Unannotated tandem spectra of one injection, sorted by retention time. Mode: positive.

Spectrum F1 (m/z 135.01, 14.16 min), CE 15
105.00 | 100
81.26 | 48

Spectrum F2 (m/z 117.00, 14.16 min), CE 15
62.21 | 100
77.04 | 92

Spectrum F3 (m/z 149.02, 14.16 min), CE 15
149.02 | 100
141.99 | 43

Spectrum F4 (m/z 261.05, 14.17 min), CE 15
230.10 | 100
197.07 | 92
114.80 | 81
50.44 | 76
232.10 | 74
64.64 | 72
139.21 | 70
81.47 | 67
158.65 | 57
55.97 | 56
191.07 | 56
221.16 | 50
244.32 | 49
98.61 | 48

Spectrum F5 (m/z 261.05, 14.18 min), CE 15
118.40 | 100
158.65 | 58
172.97 | 46
129.68 | 41
254.94 | 41
111.09 | 35
140.95 | 35
258.12 | 33
123.50 | 30
137.97 | 30
78.99 | 28
192.97 | 28
245.09 | 26
182.99 | 25

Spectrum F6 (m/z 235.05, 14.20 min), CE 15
122.96 | 100
117.00 | 72
138.95 | 72
96.18 | 70
156.96 | 70
139.95 | 66
190.98 | 66
55.85 | 63
135.01 | 58
120.94 | 56
157.13 | 54
93.00 | 50
213.10 | 48
133.19 | 44

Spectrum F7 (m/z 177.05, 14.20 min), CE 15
78.98 | 100
117.00 | 86
131.01 | 69
159.04 | 51
159.05 | 34
86.99 | 31
103.01 | 25
101.00 | 22
123.01 | 21
105.00 | 20
131.05 | 20
141.24 | 17
177.05 | 16
79.99 | 14

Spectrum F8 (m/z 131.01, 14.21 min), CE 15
78.98 | 100
75.65 | 51
87.68 | 30
89.11 | 19

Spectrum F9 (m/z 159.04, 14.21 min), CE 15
124.95 | 100
117.48 | 95
141.04 | 95
115.99 | 91
105.02 | 79
117.00 | 77
147.05 | 56
87.03 | 49
129.04 | 46
101.00 | 44
85.01 | 43
115.02 | 42
130.04 | 42
86.99 | 41

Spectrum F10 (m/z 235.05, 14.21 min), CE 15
138.95 | 100
164.96 | 47
156.96 | 25
219.00 | 20
122.96 | 16
131.01 | 15
166.96 | 15
120.94 | 14
201.00 | 13
143.87 | 13
78.99 | 12
139.26 | 10
120.94 | 9
188.99 | 9

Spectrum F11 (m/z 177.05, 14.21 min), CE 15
131.02 | 100
159.04 | 95
105.00 | 92
78.99 | 89
115.02 | 86
101.01 | 61
113.00 | 55
116.99 | 53
103.02 | 53
111.02 | 43
117.00 | 42
79.06 | 39
139.21 | 38
62.99 | 36

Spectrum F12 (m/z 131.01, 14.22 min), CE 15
78.98 | 100

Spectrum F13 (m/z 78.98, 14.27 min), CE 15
71.77 | 100
51.76 | 96
62.84 | 72
56.48 | 64
54.16 | 54
71.11 | 52
76.81 | 52
56.51 | 44
64.68 | 35
55.17 | 30

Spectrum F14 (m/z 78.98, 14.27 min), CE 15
68.86 | 100

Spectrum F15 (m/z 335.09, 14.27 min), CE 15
138.95 | 100
261.05 | 85
152.82 | 36
219.00 | 32
156.96 | 28
219.01 | 24
140.97 | 21
122.95 | 19
164.96 | 19
200.99 | 19
140.94 | 17
83.52 | 16
162.98 | 16
202.98 | 16

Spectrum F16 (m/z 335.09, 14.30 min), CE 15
138.95 | 100
219.01 | 70
261.05 | 69
122.95 | 55
156.96 | 40
262.05 | 26
162.98 | 25
159.04 | 25
156.96 | 25
190.98 | 24
164.96 | 22
177.00 | 19
205.00 | 17
245.03 | 17

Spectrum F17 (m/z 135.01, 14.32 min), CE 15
91.74 | 100
80.43 | 81
123.36 | 71
53.96 | 68
102.47 | 64
125.06 | 61
80.06 | 56
104.56 | 55
103.76 | 53
128.24 | 53
91.24 | 52
86.06 | 50
64.36 | 49
83.07 | 43

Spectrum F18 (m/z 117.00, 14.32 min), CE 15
102.92 | 100

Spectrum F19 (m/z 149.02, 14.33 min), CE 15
58.98 | 100
136.08 | 97
145.29 | 94
97.86 | 58
92.02 | 56
93.05 | 53
85.01 | 39

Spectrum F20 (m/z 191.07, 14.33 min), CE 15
159.04 | 100
77.01 | 70
113.00 | 51
182.08 | 40
103.02 | 38
101.57 | 24
139.15 | 21
80.00 | 19
148.77 | 19
131.02 | 18
157.03 | 16
115.02 | 14
105.61 | 10

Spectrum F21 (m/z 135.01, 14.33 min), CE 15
105.00 | 100
91.50 | 37

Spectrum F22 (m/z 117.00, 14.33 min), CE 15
84.34 | 100

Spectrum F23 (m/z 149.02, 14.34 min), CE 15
119.01 | 100
78.98 | 89
108.59 | 89
89.00 | 83

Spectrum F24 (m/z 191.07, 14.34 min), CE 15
78.98 | 100
159.04 | 81
136.08 | 43
149.02 | 39
93.00 | 38
89.01 | 37
117.00 | 37
135.01 | 37
115.02 | 33
141.03 | 33
77.01 | 31
103.02 | 31
98.07 | 28
119.01 | 27

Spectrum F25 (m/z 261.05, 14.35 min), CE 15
140.31 | 100
67.90 | 78
201.34 | 78
240.47 | 75
69.12 | 71
77.18 | 67
200.27 | 64
235.63 | 64
51.59 | 59
78.98 | 59
91.60 | 59
76.10 | 58
102.61 | 55
110.48 | 53

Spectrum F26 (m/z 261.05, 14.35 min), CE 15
235.05 | 100
118.56 | 93
140.95 | 80
196.99 | 78
191.08 | 67
161.97 | 57
219.02 | 52
111.04 | 49
143.08 | 46
106.94 | 36
201.00 | 35

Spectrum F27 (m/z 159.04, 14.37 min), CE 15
96.01 | 100
130.13 | 87
113.00 | 81
71.86 | 76
115.02 | 68
123.03 | 63
92.78 | 55
100.03 | 55
159.05 | 53
78.72 | 52
128.95 | 51
137.21 | 51
117.00 | 49
74.17 | 48

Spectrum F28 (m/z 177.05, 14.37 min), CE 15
117.00 | 100
78.98 | 87
159.04 | 70
175.02 | 25
86.99 | 23
62.99 | 22
131.01 | 22
101.00 | 21
97.01 | 18
79.98 | 17
135.01 | 15
89.00 | 14
103.02 | 14
131.05 | 14

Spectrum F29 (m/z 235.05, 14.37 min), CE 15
138.95 | 100
173.06 | 38
139.95 | 35
140.94 | 29
120.94 | 28
159.04 | 23
104.94 | 23
200.45 | 23
230.09 | 20
194.97 | 18
156.96 | 18
195.97 | 18
164.97 | 17
138.95 | 17

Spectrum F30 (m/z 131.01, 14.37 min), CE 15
76.32 | 100
98.93 | 65
62.99 | 60
95.14 | 48
78.98 | 45
104.49 | 35

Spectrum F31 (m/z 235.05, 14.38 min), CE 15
138.95 | 100
122.95 | 49
176.96 | 43
138.95 | 36
235.05 | 34
156.96 | 29
133.42 | 29
140.96 | 25
79.05 | 24
143.03 | 23
166.98 | 22
160.04 | 18
139.00 | 15
200.75 | 14

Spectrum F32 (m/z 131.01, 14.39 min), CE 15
93.00 | 100
53.16 | 81
114.81 | 56
121.26 | 56

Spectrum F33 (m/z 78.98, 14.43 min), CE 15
52.82 | 100
55.99 | 72
53.27 | 57
75.93 | 49
67.84 | 37
75.88 | 37
78.80 | 30
61.47 | 26
57.42 | 25
60.88 | 25
76.15 | 19
67.92 | 18

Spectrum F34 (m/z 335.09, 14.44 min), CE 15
138.95 | 100
219.01 | 57
261.06 | 32
261.05 | 24
186.05 | 23
81.07 | 23
172.97 | 21
158.97 | 20
201.00 | 19
198.36 | 19
162.98 | 18
164.96 | 17
190.98 | 17
122.96 | 16

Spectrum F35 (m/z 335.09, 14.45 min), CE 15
138.95 | 100
219.01 | 69
261.05 | 67
156.96 | 67
139.95 | 52
304.55 | 26
140.94 | 24
253.81 | 23
122.96 | 23
131.01 | 22
181.00 | 22
157.96 | 22
159.04 | 20
129.04 | 20

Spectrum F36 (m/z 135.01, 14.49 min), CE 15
103.74 | 100
100.36 | 95
125.40 | 92
53.44 | 85
86.47 | 84
57.67 | 81
59.50 | 68
64.52 | 68
97.58 | 63
93.98 | 53
124.66 | 53
84.17 | 52
111.25 | 47
122.12 | 42

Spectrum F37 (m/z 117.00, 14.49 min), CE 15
107.41 | 100
108.82 | 22

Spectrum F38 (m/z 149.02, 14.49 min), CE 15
135.01 | 100
77.00 | 64
124.92 | 64

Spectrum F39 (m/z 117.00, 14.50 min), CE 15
88.62 | 100
78.99 | 85
97.86 | 65

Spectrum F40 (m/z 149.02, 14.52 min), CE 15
135.09 | 100
78.98 | 51
93.00 | 42
137.02 | 42

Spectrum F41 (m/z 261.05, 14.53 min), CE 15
72.02 | 100
139.96 | 72
227.03 | 70
230.10 | 68
126.96 | 63
142.87 | 56
96.72 | 51
212.80 | 47
108.41 | 45
110.09 | 40
118.47 | 38
220.03 | 37
89.73 | 33
58.40 | 32

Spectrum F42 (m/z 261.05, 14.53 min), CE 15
109.45 | 100
229.38 | 86
111.44 | 60
162.98 | 58
211.42 | 48
156.96 | 43
122.95 | 37
174.98 | 34
160.97 | 32
140.02 | 32
138.95 | 31
151.02 | 26
143.31 | 23
140.97 | 22

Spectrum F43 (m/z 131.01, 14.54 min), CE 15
108.39 | 100
62.99 | 84
106.56 | 55
78.98 | 41

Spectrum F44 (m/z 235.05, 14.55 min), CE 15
138.95 | 100
195.33 | 76
134.10 | 33
71.05 | 25
87.99 | 25
78.98 | 24
219.01 | 23
147.05 | 21
172.54 | 21
149.97 | 18
139.95 | 16
156.96 | 16
139.87 | 15
176.96 | 15

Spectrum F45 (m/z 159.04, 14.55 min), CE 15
117.00 | 100
159.05 | 91
103.02 | 82
101.00 | 73
111.02 | 49
131.01 | 41
79.05 | 40
113.00 | 30
104.02 | 28
117.94 | 28
123.27 | 26
143.31 | 21
87.03 | 19
106.00 | 18

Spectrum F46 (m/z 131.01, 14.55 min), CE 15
118.14 | 100
119.98 | 70
131.01 | 60
76.02 | 40

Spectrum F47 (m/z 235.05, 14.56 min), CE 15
166.94 | 100
78.99 | 95
138.95 | 89
156.96 | 76
138.95 | 67
113.11 | 66
113.00 | 65
98.08 | 63
194.97 | 56
120.94 | 54
140.94 | 49
140.95 | 46
160.04 | 44
146.95 | 43

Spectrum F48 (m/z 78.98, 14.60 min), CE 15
60.93 | 100
71.88 | 85
76.76 | 78
64.81 | 57
69.18 | 47
67.10 | 40
60.01 | 38

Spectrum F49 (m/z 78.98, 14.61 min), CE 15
78.72 | 100

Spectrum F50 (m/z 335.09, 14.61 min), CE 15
138.95 | 100
261.05 | 67
201.00 | 45
190.98 | 42
164.96 | 35
143.28 | 33
162.98 | 28
219.01 | 27
194.97 | 24
174.98 | 24
159.05 | 23
330.67 | 22
200.99 | 22
262.05 | 22

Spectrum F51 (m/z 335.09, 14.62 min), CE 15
138.95 | 100
261.05 | 67
164.96 | 45
159.04 | 30
162.99 | 29
219.01 | 27
190.98 | 24
156.96 | 21
104.95 | 19
122.95 | 19
219.00 | 19
176.96 | 16
117.00 | 16
166.96 | 15

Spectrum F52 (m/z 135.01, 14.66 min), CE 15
66.76 | 100
76.21 | 82
62.86 | 79
83.47 | 65
74.20 | 62
126.94 | 61
57.47 | 56
63.27 | 47
62.97 | 46
108.54 | 43
117.83 | 41
51.68 | 30
70.07 | 30
74.33 | 29

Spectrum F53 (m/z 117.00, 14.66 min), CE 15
85.85 | 100

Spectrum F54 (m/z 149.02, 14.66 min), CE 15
110.07 | 100

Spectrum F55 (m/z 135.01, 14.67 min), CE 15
78.98 | 100
115.51 | 21
116.03 | 20

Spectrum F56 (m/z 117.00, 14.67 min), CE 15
77.35 | 100
81.37 | 76
51.62 | 45
50.35 | 34
117.00 | 34

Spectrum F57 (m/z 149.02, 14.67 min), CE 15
114.01 | 100
119.02 | 91
94.00 | 64

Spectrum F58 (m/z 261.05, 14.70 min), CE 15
160.75 | 100
225.18 | 99
110.09 | 93
143.04 | 89
188.44 | 89
138.95 | 89
250.87 | 82
152.66 | 76
115.83 | 75
176.96 | 75
204.70 | 74
77.55 | 72
213.07 | 71
115.09 | 68

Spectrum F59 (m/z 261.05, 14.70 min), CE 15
135.01 | 100
162.98 | 94
171.08 | 69
189.19 | 61
231.10 | 55
250.33 | 55
240.84 | 49
177.96 | 46
72.19 | 45
136.97 | 41
138.95 | 41
162.51 | 39
162.95 | 38
88.84 | 35

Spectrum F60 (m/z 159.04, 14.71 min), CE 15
141.03 | 100
155.34 | 91
117.00 | 86
103.02 | 54
85.01 | 54
91.69 | 51
105.62 | 50
78.98 | 49
152.36 | 49
124.02 | 44
145.03 | 44
156.92 | 42
59.18 | 40
136.77 | 38

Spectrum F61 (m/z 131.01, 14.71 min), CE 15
94.48 | 100
121.18 | 32

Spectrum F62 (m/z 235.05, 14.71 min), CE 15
138.95 | 100
156.96 | 21
213.07 | 18
179.13 | 16
115.76 | 16
159.04 | 16
160.95 | 14
230.10 | 14
77.70 | 13
108.80 | 12
194.99 | 11
188.99 | 11
219.01 | 10
120.94 | 10

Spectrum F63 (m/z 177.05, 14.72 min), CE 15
159.04 | 100
78.98 | 95
103.02 | 89
129.04 | 49
63.99 | 38
80.98 | 23
87.02 | 23
141.03 | 22
82.07 | 20
106.17 | 18
117.00 | 14
113.00 | 13
62.99 | 12
174.35 | 10

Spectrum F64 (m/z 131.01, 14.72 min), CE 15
103.18 | 100

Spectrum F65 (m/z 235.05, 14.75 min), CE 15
138.95 | 100
78.99 | 61
146.95 | 58
140.95 | 56
190.98 | 45
158.67 | 43
201.00 | 43
135.28 | 32
111.02 | 28
78.98 | 23
156.96 | 23
200.91 | 23
62.99 | 22
139.95 | 20

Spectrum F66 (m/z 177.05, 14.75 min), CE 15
159.04 | 100
78.98 | 65
135.01 | 51
117.00 | 40
62.99 | 37
87.03 | 34
131.02 | 28
105.00 | 27
80.33 | 18
133.03 | 18
118.00 | 18
160.04 | 16
103.02 | 16
79.98 | 15

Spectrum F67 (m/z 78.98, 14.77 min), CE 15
73.99 | 100
57.57 | 77
69.20 | 76
66.43 | 64
68.78 | 62
51.68 | 56
58.78 | 36

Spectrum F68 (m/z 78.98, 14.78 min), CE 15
59.77 | 100
67.58 | 84
57.92 | 74
56.31 | 71

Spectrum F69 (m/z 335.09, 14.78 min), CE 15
138.95 | 100
122.95 | 28
139.95 | 27
138.95 | 22
162.98 | 19
97.08 | 19
164.96 | 18
220.01 | 18
190.98 | 17
135.95 | 17
159.05 | 16
219.01 | 15
261.06 | 15
282.33 | 14

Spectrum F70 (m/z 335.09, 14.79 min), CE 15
138.95 | 100
156.96 | 60
164.96 | 45
261.05 | 44
190.98 | 42
162.98 | 27
201.00 | 25
219.01 | 25
122.95 | 17
166.94 | 16
189.00 | 16
194.98 | 16
165.14 | 15
179.98 | 15

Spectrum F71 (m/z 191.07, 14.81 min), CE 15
117.00 | 100
131.01 | 75
90.01 | 65
69.69 | 64
93.02 | 61
113.00 | 54
178.06 | 42
94.87 | 41
97.24 | 39
151.11 | 37
176.82 | 35
61.94 | 35
89.00 | 34
161.58 | 34

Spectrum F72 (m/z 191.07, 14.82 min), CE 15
159.05 | 100
131.01 | 78
135.01 | 47
103.02 | 32
133.03 | 31
134.03 | 23
160.04 | 23
93.00 | 21
141.71 | 21
189.19 | 21
137.02 | 19
161.43 | 18
125.03 | 18
159.04 | 16

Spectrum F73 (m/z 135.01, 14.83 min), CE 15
79.13 | 100
65.03 | 74
53.66 | 61
55.49 | 53
135.01 | 53
73.98 | 51
102.01 | 51
62.99 | 49
92.69 | 44
106.80 | 43
124.81 | 43
50.14 | 42
103.08 | 38
52.00 | 37

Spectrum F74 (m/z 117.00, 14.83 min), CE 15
74.59 | 100
77.80 | 42

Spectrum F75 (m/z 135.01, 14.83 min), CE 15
108.98 | 100
135.01 | 83
78.98 | 78
79.81 | 47

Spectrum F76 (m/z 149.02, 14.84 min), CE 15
114.27 | 100
101.82 | 81
54.38 | 68
100.49 | 56
91.46 | 50
77.42 | 46
99.56 | 46
104.26 | 41
141.06 | 39
70.23 | 36
55.33 | 35
61.77 | 33
62.56 | 28
83.80 | 28

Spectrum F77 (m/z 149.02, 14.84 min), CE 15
121.03 | 100
115.61 | 95
146.12 | 95
118.38 | 40
78.98 | 38

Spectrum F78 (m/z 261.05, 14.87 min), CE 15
230.10 | 100
188.36 | 88
77.01 | 79
106.69 | 78
167.87 | 72
161.86 | 70
184.56 | 66
101.02 | 64
248.00 | 63
74.95 | 59
258.61 | 59
189.95 | 57
139.94 | 54
159.06 | 54

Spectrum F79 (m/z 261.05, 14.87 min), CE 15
177.00 | 100
235.06 | 61
138.95 | 57
244.49 | 53
213.35 | 47
119.27 | 46
67.16 | 44
222.71 | 42
230.10 | 39
66.18 | 38
93.06 | 35
253.57 | 35
211.60 | 31
156.96 | 29

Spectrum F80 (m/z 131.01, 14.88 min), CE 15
113.54 | 100
101.32 | 90
118.88 | 71
93.00 | 36
117.57 | 36

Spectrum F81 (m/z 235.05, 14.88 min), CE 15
138.95 | 100
130.88 | 34
157.57 | 30
129.04 | 27
115.02 | 21
157.96 | 16
194.97 | 16
148.29 | 16
140.95 | 15
138.56 | 14
191.00 | 14
159.04 | 12
131.01 | 11
120.93 | 11

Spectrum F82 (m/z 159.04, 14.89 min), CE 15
117.00 | 100
113.00 | 71
101.00 | 69
112.03 | 48
67.05 | 45
113.04 | 45
79.06 | 32
97.58 | 28
87.03 | 27
62.99 | 24
132.01 | 24
103.02 | 23
119.09 | 23
147.13 | 23

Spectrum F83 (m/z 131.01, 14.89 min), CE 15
78.98 | 100
121.01 | 68

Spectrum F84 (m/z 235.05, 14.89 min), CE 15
138.95 | 100
156.96 | 62
101.01 | 54
78.98 | 52
166.94 | 49
158.96 | 39
156.96 | 36
231.10 | 30
122.96 | 29
120.94 | 26
132.52 | 26
148.97 | 26
116.31 | 26
139.40 | 25

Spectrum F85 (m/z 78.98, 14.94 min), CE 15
59.05 | 100
74.11 | 79
68.33 | 59
70.99 | 57
58.82 | 55
58.15 | 54
66.62 | 48
57.82 | 45
74.10 | 40
54.80 | 39
64.86 | 38

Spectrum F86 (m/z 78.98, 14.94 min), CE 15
51.13 | 100

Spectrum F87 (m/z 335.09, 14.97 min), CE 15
138.95 | 100
164.96 | 34
261.05 | 32
156.96 | 30
190.98 | 28
219.01 | 28
122.95 | 24
159.04 | 20
262.05 | 17
202.98 | 17
162.98 | 16
263.05 | 14
78.99 | 13
201.00 | 12

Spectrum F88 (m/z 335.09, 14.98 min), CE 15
138.95 | 100
261.05 | 75
164.96 | 58
156.96 | 49
162.99 | 40
190.98 | 39
138.95 | 32
159.04 | 26
139.95 | 26
335.08 | 25
219.01 | 24
220.91 | 21
180.99 | 19
79.05 | 19

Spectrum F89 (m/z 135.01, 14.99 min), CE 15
132.50 | 100
58.79 | 49
75.40 | 46
50.24 | 42
119.81 | 39
71.17 | 36
95.55 | 33
57.88 | 32
73.67 | 30
85.21 | 28
92.94 | 26
51.83 | 25
114.84 | 25
50.29 | 23

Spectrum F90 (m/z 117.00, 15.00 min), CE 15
108.91 | 100
55.97 | 89

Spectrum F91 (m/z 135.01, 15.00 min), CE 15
108.82 | 100
118.07 | 74
135.01 | 43
98.50 | 40

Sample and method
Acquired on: Waters SYNAPT G2-S
